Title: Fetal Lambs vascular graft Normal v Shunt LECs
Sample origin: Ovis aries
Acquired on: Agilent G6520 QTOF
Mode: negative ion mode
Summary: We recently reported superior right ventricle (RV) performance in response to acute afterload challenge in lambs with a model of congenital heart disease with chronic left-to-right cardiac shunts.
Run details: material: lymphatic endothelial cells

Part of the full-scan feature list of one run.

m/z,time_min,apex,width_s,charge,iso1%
369.022,5.66,1.6e3,18,-,-
792.856,5.66,1.5e3,11,-,-
244.914,5.66,1.3e3,53,-,-
874.835,5.66,1.3e3,8,-,-
948.842,5.66,1.3e3,13,-,-
324.921,5.68,4.2e3,68,-,-
253.030,5.68,4.0e3,27,-,-
570.927,5.68,3.6e3,29,-,-
171.137,5.68,1.8e3,72,-,-
832.875,5.68,1.8e3,8,-,-
890.854,5.68,1.7e3,8,-,-
662.955,5.68,1.5e3,9,-,-
260.979,5.68,1.4e3,23,-,-
664.804,5.68,1.2e3,10,-,-
610.979,5.70,3.1e3,20,-,-
581.038,5.70,3.0e3,13,-,-
552.034,5.70,2.9e3,26,-,-
750.909,5.70,1.9e3,12,-,-
276.988,5.70,1.8e3,6,-,-
818.847,5.70,1.8e3,5,-,-
482.920,5.70,1.7e3,8,-,-
339.077,5.70,1.6e3,18,-,-
254.898,5.70,1.5e3,12,-,-
728.903,5.70,1.5e3,17,-,-
978.975,5.70,1.3e3,9,-,-
812.879,5.70,1.2e3,9,-,-
666.941,5.71,4.0e3,20,-,-
724.906,5.71,2.5e3,10,-,-
628.883,5.71,2.2e3,7,-,-
678.965,5.71,1.9e3,26,-,-
808.855,5.71,1.8e3,10,-,-
622.864,5.71,1.7e3,11,-,-
852.822,5.71,1.6e3,7,-,-
1176.238,5.71,1.3e3,18,-,-
406.923,5.73,3.9e3,61,-,-
668.928,5.73,3.5e3,16,-,-
474.994,5.73,2.4e3,23,-,-
156.028,5.73,1.9e3,40,-,-
300.881,5.73,1.8e3,8,-,-
691.983,5.73,1.7e3,9,-,-
